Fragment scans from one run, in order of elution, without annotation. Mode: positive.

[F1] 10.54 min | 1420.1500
720.2728|2.9%;
719.3212|5.4%;
718.1938|100.0%;
717.5788|23.2%;
700.7473|7.6%;
699.8904|5.0%;
683.4131|3.3%;
539.0887|41.8%;
538.3340|8.2%;
521.4427|55.6%

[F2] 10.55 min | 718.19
701.6456|5.6%;
700.8618|19.9%;
699.8738|6.4%;
683.3945|13.9%;
539.1384|78.9%;
538.3504|14.1%;
521.5432|28.0%;
311.3024|67.3%;
310.1913|4.1%;
285.2763|100.0%

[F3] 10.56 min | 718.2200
700.9474|8.2%;
539.0945|79.8%;
538.0372|9.5%;
537.1800|9.1%;
521.4999|27.8%;
520.5721|8.6%;
311.2540|56.9%;
309.2031|8.0%;
286.2804|9.7%;
285.2166|100.0%

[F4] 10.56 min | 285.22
229.2245|100.0%;
211.1944|49.8%;
193.1187|16.5%;
137.0651|24.9%;
123.0491|48.2%;
111.0485|22.9%;
108.9990|49.4%;
97.0404|30.3%;
95.0464|68.7%;
80.9532|27.0%

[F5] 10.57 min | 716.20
699.0831|6.4%;
681.4868|9.3%;
537.1625|52.6%;
536.2966|12.5%;
535.4590|9.4%;
519.4122|34.4%;
518.5259|16.6%;
309.1943|45.8%;
285.2523|100.0%;
283.1759|9.1%

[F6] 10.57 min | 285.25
229.1412|96.3%;
211.1908|49.2%;
137.0602|17.2%;
123.0271|34.3%;
111.0997|18.9%;
109.0234|58.4%;
103.0273|24.8%;
95.0080|100.0%;
82.9766|14.1%;
81.0763|38.6%

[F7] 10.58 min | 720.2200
701.8094|11.9%;
700.6005|6.1%;
540.0231|100.0%;
539.0156|29.0%;
522.4949|30.0%;
521.4208|10.8%;
312.2353|35.7%;
311.1734|45.7%;
286.1889|46.3%;
285.1775|63.0%

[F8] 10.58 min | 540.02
522.4347|100.0%;
521.5525|56.9%;
312.2830|41.7%;
311.2558|81.3%;
286.1929|37.8%;
285.1787|81.1%;
255.2045|7.1%;
237.1440|7.0%;
229.1172|16.5%;
211.2159|10.6%

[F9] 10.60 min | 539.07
521.3872|100.0%;
520.3996|46.1%;
519.3559|69.7%;
445.3754|21.3%;
311.3140|81.5%;
309.2046|16.0%;
285.2102|95.1%;
255.1758|13.8%;
229.1788|14.2%;
211.0140|14.8%

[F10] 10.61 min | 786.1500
751.5649|19.4%;
750.8141|21.8%;
607.5757|100.0%;
606.8818|58.3%;
605.7384|14.8%;
589.4988|18.9%;
333.2114|70.8%;
332.3474|17.9%;
331.2172|31.3%;
305.1659|18.8%

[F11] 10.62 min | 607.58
589.5079|100.0%;
533.7653|24.4%;
515.4141|91.6%;
497.5735|60.2%;
335.3330|47.2%;
333.2212|25.6%;
331.2571|39.4%;
283.0718|26.7%;
263.2166|27.5%;
257.0354|43.9%

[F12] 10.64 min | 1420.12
720.1388|4.9%;
719.2701|5.6%;
718.3263|100.0%;
717.4593|27.6%;
716.2936|6.4%;
701.2352|4.5%;
700.3595|8.3%;
539.0774|44.5%;
521.5707|63.5%;
520.9464|11.5%

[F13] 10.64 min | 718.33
701.1375|2.4%;
700.3115|5.4%;
539.3215|61.7%;
538.6425|12.5%;
537.7363|10.7%;
521.4552|35.4%;
311.2494|92.4%;
285.2416|100.0%

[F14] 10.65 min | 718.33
700.8535|8.2%;
538.9981|94.7%;
537.1764|4.9%;
521.5091|32.9%;
520.4082|5.9%;
311.2268|62.7%;
310.3793|6.4%;
309.2152|4.9%;
286.2081|10.1%;
285.1800|100.0%

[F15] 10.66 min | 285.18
229.2077|100.0%;
211.1422|45.6%;
137.1488|13.5%;
123.1052|40.1%;
111.0902|17.4%;
108.9551|48.7%;
103.0804|10.7%;
97.0628|23.4%;
95.0558|62.4%;
81.0330|26.9%

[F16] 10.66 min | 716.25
698.6347|6.5%;
681.4813|8.9%;
537.1575|54.7%;
536.3397|25.2%;
535.4421|8.2%;
519.4029|30.2%;
518.3958|19.2%;
309.1969|41.3%;
285.1518|100.0%;
283.1643|6.0%

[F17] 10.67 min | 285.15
229.2373|100.0%;
211.1180|38.5%;
137.1194|13.2%;
123.0670|17.7%;
111.0173|12.7%;
109.0531|62.8%;
96.9953|17.4%;
94.9189|51.7%;
85.0262|9.0%;
80.9837|14.0%

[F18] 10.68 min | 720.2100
700.8244|23.9%;
540.1505|93.6%;
539.1398|97.1%;
538.2738|15.0%;
522.4366|31.0%;
521.3703|18.6%;
312.2143|33.1%;
311.2525|71.5%;
286.1916|47.3%;
285.1649|100.0%

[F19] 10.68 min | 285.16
229.1517|100.0%;
212.0992|11.2%;
211.1663|27.3%;
137.0813|14.6%;
123.1343|27.2%;
111.0504|16.2%;
109.0110|35.0%;
97.0991|14.4%;
95.0406|65.4%;
80.9112|31.6%

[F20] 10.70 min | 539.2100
521.3954|100.0%;
520.3947|71.7%;
311.2262|72.3%;
286.1719|7.9%;
285.2423|67.0%;
283.0527|7.9%;
255.1065|11.0%;
237.1607|15.9%;
229.2493|13.6%;
211.1506|12.6%

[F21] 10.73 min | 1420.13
718.2548|100.0%;
717.5141|53.6%;
716.1089|12.2%;
701.4700|4.8%;
700.4364|6.5%;
683.5485|8.8%;
539.9978|8.1%;
539.0240|63.1%;
522.7458|4.7%;
521.4100|63.9%

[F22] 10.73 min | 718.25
682.7066|17.1%;
539.2684|82.4%;
538.6286|37.4%;
536.9398|21.4%;
521.5757|29.1%;
520.8852|16.2%;
311.3890|83.1%;
310.3754|18.5%;
286.3242|22.5%;
285.3325|100.0%

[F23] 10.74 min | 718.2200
700.8148|7.1%;
538.9354|85.1%;
537.0311|7.7%;
521.4252|30.0%;
520.4235|8.8%;
311.2286|55.5%;
310.2449|6.4%;
309.1577|11.5%;
286.2388|14.6%;
285.1982|100.0%

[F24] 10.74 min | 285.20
230.2295|15.0%;
229.2239|100.0%;
211.1073|39.3%;
137.0834|27.1%;
123.0231|44.4%;
111.0077|31.7%;
108.9912|47.2%;
96.9985|21.6%;
94.9800|64.8%;
81.0756|32.9%

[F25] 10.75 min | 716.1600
681.4265|10.3%;
537.3914|24.9%;
536.5728|49.8%;
535.2507|7.6%;
519.4583|33.4%;
518.3508|14.9%;
311.2386|6.5%;
309.2114|42.1%;
285.1790|100.0%;
283.2585|10.1%

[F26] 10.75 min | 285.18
229.1798|100.0%;
210.9716|34.3%;
137.0535|25.4%;
123.0702|55.3%;
111.0618|16.1%;
109.0100|58.3%;
102.9907|10.3%;
97.0278|28.1%;
95.0885|46.0%;
80.9702|35.2%

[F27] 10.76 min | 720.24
701.7298|9.5%;
700.6811|9.4%;
540.1510|100.0%;
539.0706|55.7%;
522.5368|25.4%;
521.5453|12.9%;
312.2032|32.4%;
311.2131|49.3%;
286.2793|44.1%;
285.1696|71.1%

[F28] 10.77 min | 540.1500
522.4075|97.9%;
521.4013|35.0%;
312.2916|49.9%;
311.2492|100.0%;
286.2950|35.5%;
285.1631|69.3%;
255.0218|8.9%;
238.2629|7.6%;
229.2399|10.7%;
211.1895|7.2%

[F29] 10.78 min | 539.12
521.4373|87.3%;
520.5123|100.0%;
519.3943|99.5%;
445.3621|25.8%;
311.2290|65.8%;
310.3320|18.1%;
309.2396|23.6%;
285.0973|95.7%;
229.2230|18.8%;
211.0443|18.7%

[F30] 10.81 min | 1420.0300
719.2455|22.1%;
718.2153|100.0%;
717.3622|29.8%;
716.0366|22.7%;
700.6036|15.4%;
539.1333|55.1%;
538.3065|10.7%;
537.2284|13.6%;
521.5388|54.0%;
520.6725|8.1%

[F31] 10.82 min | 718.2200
701.0314|16.5%;
698.0704|7.0%;
539.5867|7.5%;
538.9860|41.8%;
520.9908|37.8%;
311.3118|75.0%;
286.1701|30.6%;
285.1218|100.0%;
284.0559|7.0%;
228.8859|4.2%

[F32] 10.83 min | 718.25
539.1063|54.6%;
538.1928|33.8%;
537.0996|17.7%;
521.4882|22.2%;
520.3986|12.5%;
311.2263|49.6%;
310.1700|10.8%;
309.1727|16.5%;
286.2850|22.7%;
285.1681|100.0%

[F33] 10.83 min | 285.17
230.2843|14.0%;
229.1301|100.0%;
211.0235|43.5%;
137.0286|23.4%;
123.0120|31.1%;
111.0460|18.4%;
109.0045|49.2%;
96.9512|24.0%;
94.9606|64.5%;
81.0644|25.0%

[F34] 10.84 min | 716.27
698.8431|7.1%;
681.4870|8.4%;
537.2901|49.4%;
536.4048|16.6%;
519.4391|32.2%;
518.4079|7.4%;
311.2723|5.9%;
309.2068|42.1%;
285.1909|100.0%;
283.2122|7.0%

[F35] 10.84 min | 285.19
229.2462|100.0%;
211.1039|57.7%;
137.0170|23.9%;
123.1471|49.8%;
111.0405|27.1%;
109.0505|56.7%;
97.0391|17.8%;
94.9716|71.6%;
83.0506|10.4%;
80.9182|19.7%

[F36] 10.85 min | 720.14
700.7424|28.6%;
540.1246|60.4%;
539.1136|100.0%;
538.1859|14.0%;
522.4695|19.9%;
521.4914|17.9%;
312.3094|24.0%;
311.2527|57.3%;
286.1880|32.3%;
285.1886|95.4%

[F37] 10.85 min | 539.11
522.4173|6.6%;
521.4490|100.0%;
311.2749|95.5%;
293.2484|2.0%;
285.2440|62.0%;
255.0520|8.1%;
237.2903|8.1%;
229.2020|20.3%;
219.2473|9.1%;
211.1307|10.2%

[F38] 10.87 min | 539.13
521.4039|100.0%;
520.4170|70.2%;
519.3904|80.1%;
445.3804|25.9%;
311.2278|62.8%;
309.2421|34.0%;
285.2753|83.4%;
283.1951|15.5%;
237.2562|15.7%;
211.1325|16.4%

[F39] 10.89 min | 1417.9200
1380.6104|20.7%;
1374.1919|27.9%;
1315.0876|32.3%;
1139.3525|17.9%;
870.9590|20.2%;
718.2376|100.0%;
716.1740|75.1%;
573.1618|20.2%;
537.0769|33.8%;
519.5164|61.8%

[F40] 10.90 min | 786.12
751.3698|19.9%;
607.4086|100.0%;
606.5018|14.0%;
589.5033|14.5%;
515.4841|9.8%;
359.2552|8.6%;
335.3005|8.8%;
333.3004|61.8%;
331.1397|25.6%;
305.2346|9.6%

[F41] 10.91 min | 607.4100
589.5104|92.2%;
588.3669|41.6%;
533.3952|45.9%;
515.5079|100.0%;
514.6636|42.4%;
497.3156|29.9%;
333.2937|54.0%;
267.2509|29.3%;
241.2110|30.3%;
227.1601|25.9%

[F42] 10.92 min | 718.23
539.3001|36.1%;
538.2392|47.6%;
537.1413|24.1%;
521.4319|14.6%;
520.4158|20.1%;
311.3029|35.3%;
310.2482|15.3%;
309.2184|22.1%;
286.2236|32.5%;
285.1852|100.0%

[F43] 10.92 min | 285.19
230.1198|33.4%;
229.1621|100.0%;
211.1498|42.4%;
137.1176|20.4%;
123.0751|34.4%;
111.0831|29.7%;
109.0175|67.3%;
97.1039|20.3%;
94.9524|80.2%;
81.0477|38.2%

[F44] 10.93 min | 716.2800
699.0535|6.0%;
681.4639|9.2%;
537.0760|61.4%;
535.3791|2.6%;
519.4442|34.9%;
518.4918|4.6%;
311.2383|6.7%;
309.2120|41.9%;
285.2081|100.0%;
283.2990|6.9%

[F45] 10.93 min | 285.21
229.1814|100.0%;
211.0487|51.3%;
137.0598|28.4%;
123.0036|35.9%;
111.0153|22.4%;
108.9822|53.7%;
97.0496|22.9%;
95.0256|64.6%;
85.0739|11.2%;
80.9688|24.2%

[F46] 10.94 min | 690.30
673.1797|45.7%;
672.3653|42.6%;
671.2910|59.3%;
657.3182|65.8%;
511.1640|75.5%;
510.2363|95.7%;
509.4503|87.8%;
493.7023|47.5%;
285.2206|100.0%;
283.2711|65.1%

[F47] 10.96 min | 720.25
701.1724|20.2%;
540.0645|100.0%;
539.2195|47.9%;
538.5502|17.9%;
522.4429|29.1%;
521.4354|10.9%;
312.3000|36.8%;
311.2141|55.1%;
286.1985|48.2%;
285.2133|81.5%

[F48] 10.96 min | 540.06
522.4910|100.0%;
521.4378|46.8%;
312.2224|62.7%;
311.2062|100.0%;
286.3286|24.5%;
285.2491|72.5%;
238.1214|14.5%;
237.1195|7.7%;
230.1559|10.1%;
229.1558|10.2%

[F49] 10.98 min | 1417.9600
718.2449|51.5%;
717.2613|11.4%;
716.2211|100.0%;
698.9829|12.3%;
539.0975|13.8%;
538.0308|12.6%;
536.9012|16.5%;
521.4539|21.5%;
520.5381|12.1%;
519.5377|23.6%

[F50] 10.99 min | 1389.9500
1370.4862|46.1%;
892.3163|50.8%;
881.3724|45.0%;
831.4309|46.5%;
750.8120|26.8%;
668.1087|42.7%;
643.1918|28.3%;
611.3387|39.3%;
525.7158|100.0%;
434.1931|26.0%

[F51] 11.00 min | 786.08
751.4309|17.4%;
607.4388|100.0%;
606.6772|20.0%;
605.3862|10.8%;
589.4631|15.4%;
515.4486|8.6%;
335.3160|8.0%;
333.2089|69.3%;
331.1965|26.4%;
305.1988|9.6%

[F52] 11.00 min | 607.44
589.3791|92.7%;
515.3037|100.0%;
497.5266|28.0%;
359.2360|20.8%;
335.3030|22.5%;
333.2916|46.4%;
331.0978|31.4%;
257.1437|32.2%;
241.0664|19.8%;
211.1568|19.3%

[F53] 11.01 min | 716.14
699.1161|5.0%;
681.4619|8.5%;
537.2861|43.3%;
536.3638|11.0%;
535.3858|9.9%;
519.5143|33.6%;
517.3955|5.2%;
309.2137|42.8%;
285.1789|100.0%;
283.1816|7.3%

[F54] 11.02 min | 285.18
229.1267|100.0%;
211.0506|48.2%;
136.9768|18.5%;
123.0446|44.5%;
111.0736|15.1%;
109.0258|50.3%;
96.9858|27.8%;
95.0394|50.9%;
89.0006|7.8%;
81.0206|24.0%

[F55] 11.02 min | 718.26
539.3013|29.4%;
538.1294|64.5%;
536.9921|12.8%;
521.4020|12.8%;
520.4484|27.2%;
311.1846|30.6%;
310.2245|20.6%;
309.2571|22.1%;
286.1641|41.2%;
285.1553|100.0%

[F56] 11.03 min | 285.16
230.2151|50.3%;
229.2135|100.0%;
211.0280|50.6%;
137.0736|35.3%;
123.0974|46.8%;
110.9562|31.8%;
109.0439|50.3%;
97.0575|28.4%;
94.9749|76.5%;
80.9803|29.1%

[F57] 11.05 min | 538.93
521.4941|7.6%;
520.4881|26.7%;
519.4045|100.0%;
463.4370|5.8%;
445.4181|16.8%;
311.3116|12.8%;
309.2860|29.8%;
285.1305|42.4%;
283.2647|9.1%;
235.1152|9.2%

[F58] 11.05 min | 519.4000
502.1547|30.9%;
501.3853|48.5%;
476.3557|31.7%;
475.3106|100.0%;
463.3900|22.4%;
446.2337|23.6%;
445.3367|99.5%;
427.4123|27.4%;
285.3102|27.7%;
217.0456|15.2%

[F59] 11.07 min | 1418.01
1399.9489|49.0%;
1323.9625|46.8%;
1140.1682|41.7%;
717.8174|81.8%;
716.3666|94.0%;
539.3976|100.0%;
537.9354|49.9%;
536.8779|56.8%;
521.4073|68.9%;
519.4954|57.1%

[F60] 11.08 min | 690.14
671.5497|41.1%;
670.7374|37.6%;
657.2933|43.5%;
653.4034|72.4%;
630.1313|31.5%;
616.2955|89.7%;
571.0941|30.4%;
511.1067|41.7%;
285.2986|100.0%;
283.2522|51.1%

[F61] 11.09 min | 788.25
770.1733|8.7%;
752.3863|20.0%;
609.4338|47.5%;
608.4786|100.0%;
607.5757|35.9%;
590.4835|13.2%;
335.2671|13.9%;
334.2539|31.5%;
333.2100|66.9%;
331.1199|14.0%

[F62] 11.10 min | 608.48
591.3996|46.2%;
590.3201|100.0%;
589.3132|33.0%;
516.4139|69.3%;
498.3530|33.0%;
336.3175|31.0%;
335.2346|28.8%;
334.2767|29.2%;
333.2863|32.6%;
241.0864|25.5%

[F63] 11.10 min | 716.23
699.0715|5.0%;
681.5106|8.4%;
537.0886|56.2%;
535.3480|4.7%;
519.4144|32.6%;
518.4149|5.4%;
311.3041|6.1%;
309.2055|42.5%;
285.1865|100.0%;
283.2003|6.3%

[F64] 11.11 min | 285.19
229.1477|100.0%;
211.1428|44.6%;
193.0157|13.0%;
137.0308|23.7%;
123.0952|36.9%;
111.0509|19.2%;
109.0668|45.7%;
96.9917|23.4%;
94.9802|61.1%;
81.0398|29.0%

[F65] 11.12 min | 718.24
699.8662|9.6%;
539.2213|13.5%;
538.1542|64.9%;
536.9941|22.7%;
520.4458|30.5%;
311.3046|20.6%;
310.1865|21.1%;
309.1990|29.1%;
286.1994|48.8%;
285.1611|100.0%

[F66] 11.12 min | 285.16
230.2060|63.9%;
229.0872|100.0%;
211.0489|47.7%;
137.0553|29.3%;
123.1115|42.4%;
111.0472|49.4%;
109.0400|70.8%;
97.1114|36.8%;
94.9958|79.5%;
80.9478|39.3%

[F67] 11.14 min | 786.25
751.1951|19.0%;
607.5089|100.0%;
606.5606|9.6%;
589.4210|13.3%;
515.5071|9.5%;
359.2853|9.9%;
335.3430|7.3%;
333.2300|61.6%;
331.1428|17.8%;
305.2532|9.8%

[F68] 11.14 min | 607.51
589.4011|100.0%;
515.4457|96.2%;
497.4929|43.1%;
359.2094|21.0%;
335.2935|26.2%;
333.2181|55.9%;
331.2820|35.3%;
255.1863|21.3%;
241.1729|20.9%;
239.2760|24.7%

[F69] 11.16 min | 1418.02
1398.1277|44.5%;
1382.5090|43.3%;
1381.4590|48.5%;
1367.8372|42.7%;
1355.7040|45.9%;
1181.8892|42.4%;
1140.4097|100.0%;
1130.4829|52.5%;
913.5374|49.0%;
765.2486|61.6%

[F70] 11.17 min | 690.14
672.6226|17.2%;
671.8743|11.9%;
670.6946|11.1%;
511.1654|56.4%;
510.3513|38.5%;
509.4663|15.0%;
493.4369|24.8%;
286.2892|11.0%;
285.2609|100.0%;
283.2253|66.9%

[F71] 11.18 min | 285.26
229.0987|100.0%;
212.1222|14.2%;
210.9894|66.7%;
123.1064|78.2%;
111.0569|19.8%;
108.9781|48.1%;
97.0869|22.1%;
95.0393|77.2%;
83.0064|17.5%;
81.0429|34.0%

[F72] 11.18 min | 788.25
752.3221|19.2%;
609.4807|30.3%;
608.3986|100.0%;
607.3945|36.0%;
590.3632|16.1%;
335.3005|8.9%;
334.2119|28.3%;
333.2223|58.3%;
331.1725|12.1%;
305.1874|9.9%

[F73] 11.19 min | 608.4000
591.5569|39.4%;
590.3493|64.5%;
589.4055|40.0%;
517.5081|35.9%;
516.4727|100.0%;
515.3635|74.3%;
498.4321|33.1%;
333.3208|51.9%;
331.2365|37.6%;
240.8882|42.9%

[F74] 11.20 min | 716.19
681.4778|7.5%;
537.2424|45.2%;
536.3798|18.1%;
535.3334|10.7%;
519.4549|29.4%;
518.5421|11.1%;
311.2017|5.5%;
309.2044|40.0%;
285.1887|100.0%;
283.1739|6.8%

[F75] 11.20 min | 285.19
229.2344|100.0%;
211.1779|42.0%;
137.0255|19.3%;
123.0564|34.3%;
111.0680|16.4%;
108.9739|39.9%;
96.9601|21.5%;
95.0695|49.1%;
84.9949|6.4%;
80.9650|22.6%

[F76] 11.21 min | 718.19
698.9874|9.6%;
682.3872|8.1%;
538.1978|53.3%;
537.1670|42.5%;
520.3874|28.4%;
519.3744|13.4%;
310.1868|24.4%;
309.1771|40.4%;
286.1870|48.0%;
285.2033|100.0%

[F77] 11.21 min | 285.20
230.2042|34.8%;
229.2475|100.0%;
211.1208|37.3%;
137.0608|23.2%;
123.0848|46.6%;
111.0189|32.7%;
109.0706|66.2%;
96.9895|19.8%;
94.9790|78.1%;
80.9738|42.0%

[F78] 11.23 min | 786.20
751.3762|17.9%;
607.4276|100.0%;
606.5948|12.0%;
589.4464|14.9%;
515.4872|10.9%;
497.2874|7.4%;
359.2587|8.2%;
333.1877|65.7%;
331.1766|19.4%;
305.2575|13.6%

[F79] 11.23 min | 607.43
589.3640|100.0%;
533.4529|25.3%;
515.4536|73.9%;
497.2093|31.1%;
335.1851|37.4%;
333.2894|51.2%;
331.3674|32.8%;
269.2379|15.8%;
257.1446|21.1%;
241.0770|17.2%

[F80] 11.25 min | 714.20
697.1489|4.4%;
696.3957|6.0%;
695.1819|3.5%;
679.4404|15.7%;
535.3457|100.0%;
534.6818|25.5%;
517.5093|88.6%;
457.3474|2.5%;
309.2308|15.6%;
283.2094|17.6%

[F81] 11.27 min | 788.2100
752.3690|18.6%;
609.4182|84.5%;
608.4056|100.0%;
607.4009|46.7%;
591.3992|14.5%;
590.4700|16.2%;
335.2495|14.2%;
334.2407|33.5%;
333.2113|78.1%;
331.1813|14.5%

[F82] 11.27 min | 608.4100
591.5278|84.8%;
590.5543|81.1%;
589.4642|81.5%;
517.4525|65.3%;
516.4505|85.4%;
515.3341|64.0%;
335.2595|73.2%;
333.2161|100.0%;
331.1428|50.4%;
257.1378|46.4%

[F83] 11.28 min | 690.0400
672.5450|16.8%;
511.5288|20.1%;
510.9012|59.9%;
510.1639|27.1%;
509.2343|49.2%;
493.3824|28.4%;
285.2081|100.0%;
283.1794|71.3%;
281.2284|12.8%;
257.2143|15.5%

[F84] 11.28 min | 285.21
229.1952|100.0%;
211.1989|37.7%;
210.0241|9.3%;
123.1161|47.0%;
111.1507|27.3%;
109.0493|52.7%;
97.0123|12.9%;
95.0654|87.5%;
83.0911|8.8%;
80.9340|13.4%

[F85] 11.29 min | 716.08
681.5099|10.5%;
537.3826|39.7%;
536.4129|57.3%;
535.2853|59.7%;
519.4225|36.1%;
518.4054|37.4%;
517.4191|34.1%;
309.1851|58.0%;
285.2255|100.0%;
283.1431|18.7%

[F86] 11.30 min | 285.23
229.2126|100.0%;
211.1679|48.7%;
137.1747|22.6%;
123.1256|36.6%;
111.0458|13.8%;
108.9371|30.0%;
103.0408|10.8%;
97.0744|14.3%;
94.9688|50.7%;
80.9807|17.2%

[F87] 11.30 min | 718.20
699.9334|10.6%;
698.8450|10.2%;
538.2742|59.1%;
537.1743|38.7%;
520.4788|27.6%;
519.4523|13.2%;
310.2380|24.3%;
309.2067|39.7%;
286.2493|42.1%;
285.2174|100.0%

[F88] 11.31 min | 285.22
230.2411|34.8%;
229.1691|100.0%;
212.1448|24.4%;
211.0696|45.7%;
137.1040|17.6%;
123.0760|42.1%;
109.0047|59.1%;
97.0231|18.4%;
95.0596|57.5%;
81.0302|22.2%

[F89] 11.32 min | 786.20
751.3985|18.2%;
607.4199|100.0%;
606.5519|16.7%;
605.3453|10.3%;
589.4843|16.0%;
359.2439|11.5%;
335.3246|9.8%;
333.2315|73.2%;
331.1609|27.9%;
305.2297|14.5%

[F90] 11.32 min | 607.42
589.4380|100.0%;
533.4794|35.0%;
515.5112|84.7%;
514.5960|28.2%;
497.3979|27.5%;
335.1797|36.6%;
333.1937|73.3%;
331.2850|33.4%;
215.1650|27.7%;
209.0962|28.3%

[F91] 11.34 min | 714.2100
696.7889|7.9%;
694.9485|5.9%;
679.3329|17.1%;
535.5114|97.2%;
534.7338|35.5%;
533.3963|2.6%;
517.4011|100.0%;
311.2093|3.0%;
309.0954|31.7%;
283.2855|21.6%

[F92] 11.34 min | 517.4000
499.4481|22.5%;
461.4193|82.9%;
443.3600|100.0%;
425.4290|44.2%;
391.4081|10.6%;
341.3146|9.0%;
305.2026|8.4%;
291.1546|8.0%;
217.0879|11.2%;
208.9314|7.5%

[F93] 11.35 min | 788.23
753.3484|15.2%;
609.4225|100.0%;
608.4129|92.6%;
607.3948|51.6%;
591.4620|19.5%;
335.2368|20.7%;
334.2511|30.1%;
333.2390|91.1%;
331.1813|18.1%;
305.1066|14.4%

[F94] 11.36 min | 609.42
591.4826|76.6%;
590.4982|100.0%;
517.3373|42.5%;
516.4691|42.3%;
498.3146|28.8%;
335.3427|29.3%;
333.2876|60.3%;
331.2845|29.5%;
241.1760|22.5%;
199.1881|23.0%

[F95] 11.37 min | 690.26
672.8150|13.2%;
671.3003|6.2%;
511.1674|86.0%;
510.0198|23.3%;
508.8601|7.4%;
493.4489|28.3%;
285.2096|100.0%;
284.2719|6.4%;
283.1664|58.3%;
257.1410|6.7%

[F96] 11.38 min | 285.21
229.1748|100.0%;
211.0227|46.2%;
193.2317|13.4%;
192.2098|8.9%;
123.0194|29.6%;
111.0219|11.9%;
109.0934|49.0%;
96.9761|22.7%;
95.0626|52.0%;
80.9633|25.9%

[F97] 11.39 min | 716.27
681.4923|8.2%;
537.2908|42.8%;
536.3841|39.9%;
535.2988|13.5%;
519.4400|32.0%;
518.4050|20.8%;
517.4290|8.3%;
309.1778|42.5%;
285.1376|100.0%;
283.2363|8.9%

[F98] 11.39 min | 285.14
229.1441|100.0%;
211.2049|38.3%;
136.9872|19.6%;
123.0738|29.8%;
111.0867|23.3%;
109.0340|55.9%;
103.0623|13.7%;
97.0214|24.1%;
95.0541|55.3%;
81.0117|39.0%

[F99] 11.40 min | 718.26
682.4396|11.3%;
538.0313|83.2%;
536.7108|14.4%;
520.4155|36.5%;
519.3846|10.3%;
311.2817|12.2%;
310.2082|26.3%;
309.2143|31.2%;
286.2054|62.1%;
285.1335|100.0%

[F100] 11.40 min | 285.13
230.2398|47.7%;
229.1422|100.0%;
211.1166|58.0%;
137.0558|34.9%;
123.0801|44.8%;
110.0130|28.0%;
109.0349|49.3%;
97.0962|26.2%;
95.0344|79.6%;
81.0286|31.7%

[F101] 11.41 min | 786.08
751.3310|20.6%;
607.3944|100.0%;
606.5894|20.9%;
605.4083|14.8%;
589.4368|17.5%;
515.4396|9.2%;
359.2806|12.1%;
333.1913|68.8%;
331.1843|31.9%;
305.1888|15.7%

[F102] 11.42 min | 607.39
589.4069|100.0%;
515.4271|50.0%;
497.4267|23.3%;
335.3417|30.7%;
333.2756|41.5%;
331.2799|26.8%;
259.0596|17.5%;
257.0930|19.0%;
239.1507|20.9%;
211.0986|20.3%

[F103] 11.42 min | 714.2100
696.6577|10.8%;
695.4514|4.4%;
679.2668|11.5%;
661.4333|2.8%;
654.9413|6.2%;
535.5281|65.9%;
534.7746|47.1%;
517.4466|100.0%;
309.1215|23.1%;
283.2724|17.2%

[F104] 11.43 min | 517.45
499.4114|13.0%;
461.3310|96.9%;
443.4508|100.0%;
425.3496|44.0%;
405.4127|12.1%;
349.2122|11.9%;
345.1695|12.0%;
291.2245|21.1%;
283.1963|18.6%;
217.2413|12.6%

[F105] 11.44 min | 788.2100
752.4722|22.8%;
751.4417|12.9%;
609.4934|89.8%;
608.3887|100.0%;
607.4047|60.7%;
335.2335|21.7%;
334.2333|30.5%;
333.2206|88.1%;
331.1673|18.8%;
305.1516|11.6%

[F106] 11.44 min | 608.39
591.5323|48.0%;
590.5389|100.0%;
589.5291|54.7%;
517.5172|85.4%;
516.3998|70.7%;
498.4919|36.9%;
335.3149|41.2%;
333.2706|64.0%;
331.2438|36.4%;
255.2563|42.2%

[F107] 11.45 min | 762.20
727.4156|11.8%;
583.4197|100.0%;
582.4123|29.0%;
581.3671|24.3%;
565.3813|26.5%;
491.4874|12.0%;
335.2168|59.7%;
333.2544|27.2%;
309.1720|18.5%;
305.2720|19.2%

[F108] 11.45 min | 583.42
565.3392|100.0%;
547.2380|15.6%;
509.3785|23.6%;
491.5051|52.5%;
473.3283|29.8%;
472.3931|17.3%;
425.5203|15.7%;
337.3150|16.2%;
335.2327|30.9%;
261.2832|15.5%

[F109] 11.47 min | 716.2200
537.3060|29.1%;
536.4069|100.0%;
535.2906|44.7%;
519.3834|26.5%;
518.4257|61.6%;
517.5209|31.5%;
310.2768|10.9%;
309.1914|47.8%;
285.2212|73.4%;
283.1742|19.8%

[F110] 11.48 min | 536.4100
519.5195|16.3%;
518.4049|100.0%;
517.4117|36.9%;
462.4025|15.0%;
461.4705|7.8%;
444.3975|35.8%;
443.3579|15.5%;
426.4619|7.0%;
309.2534|11.2%;
285.2196|9.4%

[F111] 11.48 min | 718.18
698.5719|11.2%;
682.5105|7.4%;
538.2079|42.7%;
537.1765|45.6%;
520.4464|24.4%;
519.5017|21.7%;
310.2127|17.9%;
309.2930|39.5%;
286.2374|39.6%;
285.2098|100.0%

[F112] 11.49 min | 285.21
230.1948|32.6%;
229.1830|100.0%;
211.0426|42.6%;
137.1225|26.8%;
123.0036|36.6%;
111.0909|18.9%;
109.0374|44.8%;
97.0547|22.7%;
95.0624|68.6%;
80.9789|35.3%

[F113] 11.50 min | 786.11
751.4506|17.5%;
607.4174|100.0%;
606.6995|29.0%;
605.4135|11.5%;
589.4946|21.6%;
515.4471|10.7%;
359.3023|12.1%;
333.1926|77.4%;
331.1293|24.9%;
305.2956|14.3%

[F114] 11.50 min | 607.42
589.5507|100.0%;
588.4980|35.0%;
515.3022|89.0%;
497.4509|40.1%;
335.3001|36.4%;
333.2598|87.9%;
309.1767|32.2%;
305.2631|33.0%;
267.1826|35.1%;
241.2678|26.5%

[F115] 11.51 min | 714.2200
696.7767|4.3%;
679.3677|8.4%;
661.4473|2.6%;
535.2622|100.0%;
517.5001|82.2%;
516.8416|5.3%;
309.2961|27.4%;
283.2359|17.3%

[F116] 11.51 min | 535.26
517.4107|100.0%;
516.4020|17.2%;
461.4283|19.1%;
443.4584|34.5%;
442.3561|5.7%;
419.1101|3.6%;
377.2298|4.3%;
309.1467|6.1%;
283.0853|3.7%;
271.3127|3.8%

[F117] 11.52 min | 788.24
752.4169|21.2%;
609.3874|100.0%;
608.4306|97.4%;
607.4240|51.1%;
591.4346|21.9%;
590.3976|16.1%;
335.2336|21.9%;
334.2313|30.4%;
333.1742|87.2%;
331.2587|15.4%

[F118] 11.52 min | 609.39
591.4071|100.0%;
590.5791|76.0%;
517.5005|86.4%;
516.3898|71.9%;
498.3590|49.7%;
334.2601|49.3%;
333.2438|53.9%;
331.3177|44.8%;
259.1129|38.5%;
257.0367|30.9%

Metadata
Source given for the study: Uncultured marine microbial community
Instrument: LTQ
Run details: setting: water column depth 140 m; extract: intact polar lipids; material: marine particulate organic matter; method: positive ionization, LTQ
Study: Intact Polar Lipids from Marine Particulate Org Surface
